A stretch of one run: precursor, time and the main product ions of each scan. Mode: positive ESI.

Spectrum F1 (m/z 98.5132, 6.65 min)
{96.011, 100}
{87.004, 60}
{78.000, 21}
{86.007, 17}
{88.025, 7}
{89.003, 7}
{78.999, 6}
{87.089, 6}
{82.998, 5}

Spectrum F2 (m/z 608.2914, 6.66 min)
{608.294, 100}
{592.289, 14}
{555.263, 13}
{484.353, 13}
{204.968, 12}
{572.291, 11}
{356.950, 10}
{432.951, 10}
{591.173, 10}
{280.008, 10}
{355.919, 10}
{382.736, 10}
{451.821, 10}
{243.959, 10}
{448.508, 10}
{245.017, 9}
{557.432, 9}
{497.304, 9}
{143.085, 9}
{207.968, 9}
{317.829, 9}
{415.426, 9}
{397.017, 8}
{398.824, 8}
{311.067, 8}
{529.975, 8}
{153.007, 8}
{393.301, 8}

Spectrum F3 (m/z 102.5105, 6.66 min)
{88.024, 100}
{79.020, 39}
{97.030, 34}

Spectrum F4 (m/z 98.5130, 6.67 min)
{87.004, 100}
{96.009, 53}
{78.000, 19}
{97.011, 13}
{90.951, 8}
{77.001, 6}
{87.077, 6}
{96.083, 4}

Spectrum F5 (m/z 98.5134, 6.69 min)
{87.005, 100}
{96.010, 86}
{77.999, 25}
{88.025, 23}
{95.013, 12}
{97.009, 12}
{86.008, 7}
{88.004, 6}
{79.018, 5}

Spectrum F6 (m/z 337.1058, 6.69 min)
{337.107, 100}
{335.222, 31}
{131.004, 19}
{335.186, 18}
{217.138, 16}
{329.153, 16}
{123.041, 15}
{308.903, 15}
{253.002, 15}
{121.065, 14}
{149.011, 14}
{193.085, 14}
{214.909, 14}
{223.101, 14}
{218.812, 13}
{205.120, 13}
{217.991, 13}
{293.951, 13}
{333.167, 13}
{246.059, 13}
{192.939, 12}
{274.228, 12}
{270.987, 12}
{126.958, 11}
{223.050, 11}
{273.112, 11}
{317.139, 11}
{194.008, 11}

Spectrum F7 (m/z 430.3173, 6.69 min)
{430.322, 100}
{144.102, 26}
{260.109, 21}
{396.113, 18}
{164.983, 15}
{224.044, 15}
{196.973, 15}
{269.043, 15}
{358.007, 15}
{405.839, 15}
{85.031, 14}
{184.986, 14}
{139.005, 13}
{364.037, 13}
{342.123, 13}
{381.994, 13}
{428.217, 13}
{195.109, 12}
{214.123, 12}
{251.202, 12}
{277.051, 12}
{324.957, 12}
{393.293, 12}
{169.032, 12}
{263.079, 12}
{275.890, 12}
{321.827, 12}
{341.931, 12}

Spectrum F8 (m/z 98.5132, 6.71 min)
{96.011, 100}
{87.004, 93}
{78.001, 67}
{88.006, 19}
{79.020, 17}
{88.025, 15}
{86.009, 15}
{95.014, 13}
{90.939, 12}

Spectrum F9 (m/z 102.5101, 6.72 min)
{88.024, 100}
{79.019, 40}
{97.030, 33}

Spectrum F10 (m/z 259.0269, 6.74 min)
{223.055, 100}
{131.004, 69}
{184.989, 59}
{259.025, 53}
{149.019, 38}
{203.000, 33}
{167.021, 30}
{166.983, 30}
{241.065, 23}
{97.065, 20}
{166.951, 20}
{115.078, 19}
{116.962, 17}
{199.086, 16}
{210.037, 16}
{186.988, 15}
{257.250, 15}
{141.021, 14}
{153.096, 14}
{247.034, 13}
{186.160, 13}
{234.107, 13}
{163.039, 12}
{193.116, 12}
{205.021, 12}
{105.080, 12}
{148.990, 12}
{199.062, 12}

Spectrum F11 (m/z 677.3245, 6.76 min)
{585.269, 100}
{586.286, 60}
{677.321, 30}
{603.288, 27}
{587.279, 26}
{442.992, 14}
{402.131, 12}
{439.014, 12}
{449.271, 11}
{567.265, 10}
{396.109, 10}
{319.294, 10}
{184.998, 10}
{552.256, 10}
{155.082, 9}
{338.926, 9}
{469.240, 9}
{109.063, 9}
{433.891, 9}
{586.199, 9}
{674.426, 9}
{299.221, 9}
{562.433, 9}
{149.011, 8}
{531.242, 8}
{568.286, 8}
{602.081, 8}
{638.802, 8}

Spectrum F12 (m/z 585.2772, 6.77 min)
{585.275, 100}
{567.269, 13}
{451.291, 8}
{531.241, 7}
{469.287, 6}
{568.269, 6}
{487.310, 5}
{456.099, 5}
{549.244, 5}
{533.250, 4}
{207.048, 4}
{123.080, 4}
{253.149, 4}
{302.161, 4}
{248.919, 4}
{385.099, 4}
{334.338, 4}
{497.080, 4}
{172.990, 4}
{377.322, 4}
{524.456, 4}
{124.999, 4}
{275.961, 4}
{396.217, 4}
{485.035, 4}
{493.096, 4}
{182.059, 4}
{432.264, 4}

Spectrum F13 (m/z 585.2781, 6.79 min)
{585.276, 100}
{433.289, 20}
{234.075, 14}
{179.024, 12}
{452.286, 12}
{518.928, 12}
{195.847, 11}
{480.964, 11}
{173.091, 11}
{95.011, 10}
{216.910, 10}
{377.970, 10}
{498.685, 10}
{583.258, 10}
{132.032, 10}
{576.735, 10}
{219.073, 9}
{237.011, 9}
{468.816, 9}
{235.944, 9}
{276.910, 9}
{381.022, 9}
{444.754, 9}
{504.037, 9}
{333.993, 9}
{270.937, 8}
{558.028, 8}
{568.314, 8}

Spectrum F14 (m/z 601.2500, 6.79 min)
{601.248, 100}
{467.253, 24}
{425.859, 22}
{237.081, 22}
{583.070, 22}
{449.268, 21}
{353.943, 20}
{209.125, 19}
{479.848, 19}
{251.068, 19}
{526.535, 19}
{270.076, 19}
{495.573, 18}
{480.231, 17}
{492.878, 17}
{540.133, 17}
{248.926, 17}
{385.129, 17}
{396.982, 17}
{498.930, 17}
{105.074, 16}
{536.055, 16}
{369.190, 15}
{520.116, 15}
{136.923, 14}
{387.171, 14}
{473.098, 14}
{334.871, 14}

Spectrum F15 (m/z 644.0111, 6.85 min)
{644.011, 100}
{554.239, 22}
{503.053, 21}
{477.936, 20}
{603.638, 20}
{278.817, 18}
{446.768, 18}
{169.025, 17}
{530.632, 16}
{131.002, 16}
{346.043, 16}
{535.078, 16}
{573.264, 16}
{641.335, 16}
{311.944, 16}
{371.930, 16}
{462.921, 16}
{181.090, 15}
{131.974, 14}
{442.871, 14}
{444.352, 14}
{269.025, 14}
{526.954, 14}
{202.102, 14}
{411.979, 14}
{517.172, 14}
{536.901, 14}
{286.989, 13}

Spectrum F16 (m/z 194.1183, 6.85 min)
{194.120, 100}
{169.960, 47}
{135.044, 46}
{107.962, 46}
{109.959, 22}
{131.005, 20}
{164.989, 20}
{151.948, 17}
{171.962, 16}
{153.950, 15}
{117.000, 13}
{157.015, 12}
{108.964, 12}
{148.991, 12}
{157.045, 12}
{187.967, 12}
{89.058, 11}
{151.068, 11}
{136.043, 10}
{159.031, 9}
{178.991, 9}
{138.070, 9}
{182.957, 9}
{110.931, 9}
{141.972, 9}
{146.978, 9}
{168.942, 9}
{171.939, 8}

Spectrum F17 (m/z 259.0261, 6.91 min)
{131.002, 100}
{223.049, 77}
{149.012, 30}
{168.973, 29}
{166.979, 25}
{187.025, 21}
{167.024, 20}
{214.125, 18}
{167.987, 15}
{133.007, 14}
{185.002, 14}
{184.990, 14}
{211.167, 14}
{225.054, 14}
{186.985, 14}
{123.081, 12}
{238.955, 12}
{111.121, 12}
{185.995, 12}
{114.947, 11}
{149.136, 11}
{109.099, 9}
{189.875, 9}
{203.011, 9}
{257.237, 5}
{164.154, 4}

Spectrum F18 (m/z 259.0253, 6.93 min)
{131.002, 100}
{223.048, 73}
{184.992, 48}
{149.013, 42}
{166.981, 27}
{203.000, 23}
{168.978, 21}
{224.054, 17}
{186.993, 11}
{204.996, 10}
{250.919, 10}
{128.115, 10}
{159.915, 10}
{170.995, 9}
{112.087, 9}
{184.954, 9}
{211.193, 9}
{232.007, 9}
{186.928, 9}
{251.123, 9}
{164.949, 8}
{167.026, 8}
{189.044, 8}
{133.048, 8}
{112.992, 8}
{167.978, 8}
{158.884, 7}
{214.929, 7}

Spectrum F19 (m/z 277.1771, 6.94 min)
{277.175, 100}
{105.036, 11}
{203.031, 11}
{264.056, 11}
{235.135, 10}
{161.970, 9}
{165.090, 9}
{153.061, 9}
{193.048, 9}
{268.030, 8}
{179.103, 8}
{191.010, 7}
{155.076, 7}
{199.031, 7}
{185.966, 7}
{170.944, 7}
{223.025, 7}
{241.129, 6}
{215.071, 6}
{254.956, 6}
{122.060, 6}
{125.030, 6}
{177.005, 6}
{275.284, 6}
{175.151, 6}
{149.025, 4}
{184.931, 3}
{236.965, 3}

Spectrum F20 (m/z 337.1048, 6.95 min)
{83.022, 100}
{290.888, 77}
{141.074, 71}
{131.002, 68}
{243.053, 68}
{280.922, 68}
{149.017, 66}
{137.033, 62}
{312.865, 62}
{335.219, 58}
{151.014, 57}
{161.094, 57}
{180.991, 57}
{197.117, 57}
{247.906, 57}
{269.889, 57}
{272.863, 57}
{223.052, 55}
{282.881, 54}
{186.918, 52}
{192.074, 52}
{224.894, 52}
{331.222, 52}
{335.043, 52}
{301.180, 51}
{335.157, 51}
{197.051, 49}
{244.993, 49}

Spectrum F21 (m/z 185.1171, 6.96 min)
{185.116, 100}
{167.145, 35}
{164.988, 23}
{157.020, 22}
{143.957, 21}
{127.094, 21}
{161.910, 18}
{173.978, 18}
{143.920, 17}
{152.077, 16}
{91.950, 16}
{162.002, 16}
{160.980, 15}
{183.058, 14}
{92.963, 13}
{179.110, 13}
{181.948, 13}
{135.973, 13}
{164.120, 13}
{84.962, 13}
{142.920, 13}
{136.925, 12}
{114.959, 12}
{125.098, 12}
{131.933, 12}
{171.005, 11}
{109.098, 11}
{164.940, 11}

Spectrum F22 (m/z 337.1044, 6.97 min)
{337.107, 100}
{184.998, 16}
{315.189, 16}
{171.038, 14}
{319.226, 13}
{139.006, 13}
{181.054, 13}
{209.080, 13}
{242.982, 13}
{299.228, 13}
{335.221, 12}
{147.139, 12}
{154.088, 12}
{164.985, 12}
{239.075, 12}
{83.026, 11}
{244.973, 11}
{320.231, 11}
{290.967, 11}
{318.925, 11}
{276.993, 10}
{303.079, 10}
{315.028, 10}
{318.221, 10}
{132.970, 10}
{291.852, 10}
{182.154, 10}
{267.089, 10}

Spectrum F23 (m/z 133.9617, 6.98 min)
{123.965, 100}
{105.954, 27}
{133.960, 23}
{113.967, 12}
{93.068, 8}
{87.104, 8}
{103.025, 8}
{109.939, 7}
{105.012, 6}
{104.961, 5}
{92.950, 5}

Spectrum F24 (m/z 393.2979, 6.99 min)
{393.294, 100}
{347.195, 16}
{316.002, 16}
{314.950, 13}
{221.026, 11}
{167.039, 10}
{203.843, 10}
{326.068, 10}
{363.100, 10}
{219.965, 10}
{115.041, 9}
{184.987, 9}
{95.084, 9}
{214.082, 9}
{224.930, 9}
{391.110, 9}
{241.945, 9}
{264.920, 9}
{310.865, 9}
{111.082, 8}
{221.123, 8}
{309.201, 8}
{364.168, 8}
{192.967, 8}
{212.918, 8}
{223.931, 8}
{268.967, 8}
{274.055, 7}

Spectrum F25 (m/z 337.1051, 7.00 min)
{337.102, 100}
{335.225, 20}
{191.055, 17}
{303.305, 17}
{331.205, 17}
{258.989, 15}
{184.992, 15}
{246.910, 14}
{98.985, 13}
{124.972, 13}
{311.904, 13}
{216.905, 13}
{276.132, 13}
{166.979, 13}
{193.007, 13}
{335.318, 13}
{202.999, 12}
{267.003, 12}
{99.046, 12}
{167.070, 11}
{182.959, 11}
{276.931, 11}
{186.987, 10}
{274.881, 10}
{136.998, 10}
{258.870, 10}
{301.089, 10}
{312.033, 10}

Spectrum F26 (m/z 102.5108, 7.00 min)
{88.024, 100}
{79.019, 51}
{97.029, 47}
{91.997, 7}
{90.999, 5}

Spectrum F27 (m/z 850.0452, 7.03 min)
{808.003, 100}
{850.041, 13}
{808.990, 13}
{471.965, 9}
{583.962, 9}
{655.963, 9}
{600.752, 8}
{640.254, 8}
{135.033, 8}
{762.150, 7}
{809.989, 7}
{164.968, 7}
{479.940, 7}
{315.935, 6}
{181.033, 6}
{238.890, 6}
{640.441, 6}
{565.260, 6}
{738.893, 6}
{188.957, 6}
{337.100, 6}
{519.492, 6}
{545.924, 6}
{558.062, 6}
{193.992, 5}
{463.296, 5}
{581.464, 5}
{639.742, 5}

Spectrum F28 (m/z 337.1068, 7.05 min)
{337.103, 100}
{238.795, 19}
{222.950, 19}
{236.967, 19}
{259.031, 17}
{148.948, 16}
{318.825, 15}
{265.017, 15}
{193.120, 13}
{317.997, 13}
{224.151, 13}
{263.142, 13}
{155.002, 13}
{159.970, 12}
{299.172, 12}
{277.174, 12}
{276.886, 12}
{139.934, 11}
{149.099, 11}
{204.992, 11}
{238.003, 11}
{265.104, 11}
{158.017, 11}
{112.988, 10}
{201.048, 10}
{215.957, 10}
{181.090, 9}
{300.035, 9}

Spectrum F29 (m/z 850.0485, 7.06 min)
{808.005, 100}
{850.047, 13}
{809.017, 12}
{675.986, 11}
{563.966, 10}
{694.400, 7}
{280.026, 6}
{276.891, 6}
{431.946, 6}
{676.996, 6}
{441.268, 6}
{451.957, 6}
{226.919, 5}
{544.989, 5}
{227.090, 5}
{347.908, 5}
{299.924, 5}
{809.992, 5}
{756.202, 4}
{521.231, 4}
{317.124, 4}
{172.898, 4}

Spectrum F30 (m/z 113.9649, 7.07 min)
{113.966, 100}
{91.003, 69}
{92.002, 26}
{90.950, 13}
{100.006, 11}
{81.995, 9}
{90.002, 7}
{93.020, 7}
{101.003, 6}
{82.996, 6}
{93.002, 6}
{89.967, 4}
{86.993, 4}
{100.946, 4}

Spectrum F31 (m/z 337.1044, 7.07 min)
{337.106, 100}
{270.022, 21}
{270.954, 16}
{296.902, 15}
{107.926, 14}
{177.010, 14}
{244.997, 14}
{335.174, 13}
{115.038, 13}
{123.082, 13}
{258.002, 12}
{276.883, 12}
{129.054, 12}
{193.061, 12}
{154.999, 12}
{212.874, 12}
{229.078, 12}
{305.686, 12}
{151.009, 11}
{240.989, 11}
{281.039, 11}
{167.023, 10}
{181.082, 10}
{263.004, 10}
{269.874, 10}
{138.057, 10}
{182.999, 10}
{236.879, 9}

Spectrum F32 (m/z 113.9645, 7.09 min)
{113.965, 100}
{91.003, 42}
{100.007, 35}
{90.949, 31}
{82.996, 23}
{81.997, 17}
{99.005, 8}
{92.000, 8}
{101.006, 8}
{100.943, 6}
{83.066, 3}
{95.049, 2}

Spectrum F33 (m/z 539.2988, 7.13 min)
{441.336, 100}
{505.320, 86}
{504.309, 73}
{379.303, 52}
{498.496, 49}
{507.491, 46}
{506.328, 33}
{145.100, 32}
{164.978, 31}
{459.338, 31}
{135.118, 27}
{255.214, 24}
{161.136, 24}
{241.194, 23}
{172.986, 22}
{319.186, 22}
{442.329, 21}
{522.326, 21}
{206.897, 20}
{381.341, 20}
{342.061, 20}
{141.097, 19}
{537.263, 19}
{405.906, 18}
{539.294, 18}
{324.268, 17}
{187.110, 17}
{213.162, 17}

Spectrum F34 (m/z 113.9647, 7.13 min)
{113.964, 100}
{91.003, 55}
{90.948, 48}
{100.944, 17}
{95.005, 14}
{92.002, 14}
{111.969, 14}
{104.012, 12}
{108.028, 11}
{100.008, 11}
{101.006, 9}
{96.079, 9}
{102.976, 7}
{87.006, 6}

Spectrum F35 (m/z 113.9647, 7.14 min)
{91.003, 100}
{113.965, 80}
{100.007, 53}
{92.000, 43}
{86.995, 15}
{101.005, 14}
{81.997, 12}
{82.994, 11}
{94.018, 11}
{108.957, 10}
{90.952, 8}
{100.945, 7}
{103.957, 7}
{80.930, 7}
{75.009, 6}

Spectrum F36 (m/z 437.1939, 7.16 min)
{437.192, 100}
{314.139, 10}
{312.941, 9}
{394.936, 8}
{307.196, 8}
{349.104, 8}
{371.948, 7}
{275.178, 7}
{367.884, 6}
{223.049, 6}
{360.917, 6}
{260.919, 6}
{303.891, 6}
{202.005, 6}
{280.089, 6}
{428.826, 6}
{224.859, 6}
{229.083, 6}
{283.015, 6}
{411.846, 6}
{117.081, 5}
{179.848, 5}
{215.129, 5}
{85.029, 5}
{358.909, 5}
{349.247, 5}
{131.002, 5}
{256.218, 5}

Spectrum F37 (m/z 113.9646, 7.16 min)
{113.964, 100}
{91.002, 47}
{90.948, 32}
{100.009, 17}
{101.008, 14}
{81.997, 13}
{91.999, 13}
{100.945, 11}
{103.011, 10}
{97.028, 8}
{89.940, 8}
{98.987, 7}
{87.986, 6}
{97.971, 6}
{112.028, 3}
{91.110, 2}

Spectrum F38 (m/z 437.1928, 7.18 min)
{437.191, 100}
{303.123, 10}
{312.956, 10}
{297.016, 10}
{338.999, 9}
{394.307, 9}
{316.933, 9}
{271.032, 9}
{259.026, 8}
{365.171, 8}
{240.121, 8}
{313.951, 8}
{405.099, 7}
{434.323, 7}
{348.926, 7}
{370.208, 7}
{207.889, 6}
{325.032, 6}
{160.988, 6}
{260.793, 6}
{263.974, 6}
{277.101, 6}
{435.036, 6}
{220.864, 6}
{253.139, 6}
{286.006, 6}
{361.776, 6}
{166.984, 6}

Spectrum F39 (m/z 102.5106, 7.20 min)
{88.024, 100}
{97.030, 89}
{79.019, 56}
{89.025, 6}
{87.869, 5}
{88.910, 5}
{96.910, 4}
{100.030, 4}
{101.005, 4}
{92.001, 4}

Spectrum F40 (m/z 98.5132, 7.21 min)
{87.005, 100}
{96.010, 75}
{88.024, 18}
{78.000, 15}
{79.020, 14}
{97.013, 6}
{90.950, 5}

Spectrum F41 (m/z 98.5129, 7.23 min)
{96.011, 100}
{87.005, 75}
{78.000, 26}
{88.024, 14}
{81.034, 6}
{82.999, 5}
{89.967, 5}

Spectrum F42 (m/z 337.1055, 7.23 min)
{337.108, 100}
{335.218, 23}
{315.959, 23}
{220.017, 17}
{246.015, 17}
{276.877, 17}
{303.301, 16}
{184.128, 16}
{196.993, 16}
{165.042, 15}
{86.063, 15}
{118.084, 15}
{277.065, 14}
{292.886, 14}
{239.071, 13}
{265.009, 13}
{221.996, 13}
{277.224, 12}
{265.094, 12}
{272.104, 12}
{238.060, 12}
{151.017, 11}
{109.102, 11}
{131.001, 11}
{243.014, 11}
{252.805, 11}
{195.019, 10}
{263.020, 10}

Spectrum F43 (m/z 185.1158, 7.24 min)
{185.114, 100}
{141.128, 25}
{180.025, 21}
{178.985, 21}
{111.090, 20}
{165.183, 19}
{112.034, 17}
{117.939, 15}
{181.026, 15}
{162.105, 15}
{103.894, 14}
{121.072, 14}
{129.092, 14}
{160.932, 14}
{160.980, 14}
{99.080, 14}
{125.069, 14}
{136.928, 14}
{143.971, 14}
{142.104, 14}
{181.951, 14}
{105.937, 13}
{130.969, 13}
{96.043, 12}
{101.951, 12}
{121.917, 12}
{145.931, 12}
{163.115, 12}

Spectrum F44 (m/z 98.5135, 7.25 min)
{87.005, 100}
{96.008, 35}
{78.000, 9}
{86.956, 7}
{82.998, 7}
{97.005, 6}

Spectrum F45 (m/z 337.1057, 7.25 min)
{337.106, 100}
{335.208, 24}
{131.003, 18}
{282.960, 16}
{146.961, 15}
{157.949, 14}
{165.092, 14}
{296.901, 14}
{267.859, 14}
{174.914, 14}
{183.063, 14}
{243.870, 14}
{121.062, 13}
{177.007, 13}
{80.025, 13}
{111.116, 13}
{180.955, 13}
{242.078, 13}
{99.988, 12}
{209.057, 12}
{318.061, 12}
{181.087, 12}
{290.144, 12}
{303.318, 12}
{224.983, 11}
{263.165, 11}
{224.893, 11}
{278.886, 11}

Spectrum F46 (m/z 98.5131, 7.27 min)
{87.005, 100}
{96.010, 53}
{77.999, 28}
{88.008, 17}
{97.011, 15}
{80.932, 10}

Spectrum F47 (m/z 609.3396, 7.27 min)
{609.344, 100}
{397.487, 8}
{432.319, 8}
{221.158, 8}
{607.288, 7}
{388.126, 7}
{431.315, 6}
{607.329, 6}
{573.005, 6}
{565.540, 6}
{142.077, 5}
{184.072, 5}
{356.716, 5}
{478.372, 5}
{393.293, 5}
{191.036, 5}
{219.141, 5}
{325.882, 5}
{361.937, 5}
{390.912, 5}
{424.021, 5}
{425.057, 5}
{233.845, 5}
{273.109, 5}
{335.150, 5}
{388.884, 5}
{567.267, 5}
{175.097, 5}

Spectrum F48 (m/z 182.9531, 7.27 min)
{159.969, 100}
{141.958, 53}
{141.920, 34}
{113.964, 31}
{131.975, 30}
{97.970, 22}
{164.984, 18}
{134.935, 16}
{155.978, 15}
{160.995, 15}
{120.916, 14}
{146.974, 14}
{123.083, 13}
{148.978, 12}
{144.978, 11}
{143.055, 11}
{119.031, 11}
{84.959, 10}
{177.956, 9}
{177.993, 9}
{170.953, 9}
{143.920, 9}
{112.956, 8}
{130.958, 8}
{163.025, 8}
{171.969, 8}
{142.950, 7}
{108.914, 7}

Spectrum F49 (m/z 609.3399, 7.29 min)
{609.339, 100}
{607.323, 6}
{262.893, 4}
{507.393, 4}
{508.462, 4}
{184.077, 4}
{607.041, 4}
{499.805, 3}
{493.416, 3}
{565.368, 3}
{420.882, 3}
{339.948, 3}
{175.008, 3}
{187.123, 3}
{296.932, 3}
{351.415, 3}
{367.201, 3}
{431.316, 3}
{139.005, 3}
{407.036, 3}
{602.430, 3}
{322.065, 3}
{346.830, 3}
{422.756, 3}
{425.242, 3}
{598.856, 3}
{140.065, 3}
{163.070, 3}

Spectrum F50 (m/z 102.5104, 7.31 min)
{88.025, 100}
{97.030, 74}
{79.020, 41}

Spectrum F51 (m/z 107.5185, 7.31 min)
{93.020, 100}
{84.016, 57}
{102.029, 23}
{75.006, 21}
{97.014, 21}
{82.982, 20}
{96.915, 16}
{98.068, 10}

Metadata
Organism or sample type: Mus musculus
Instrument: maXis 4G
Dose: 10x dilution
Setting: germ-free
Extract: methanol
Material: portal vein blood plasma
Data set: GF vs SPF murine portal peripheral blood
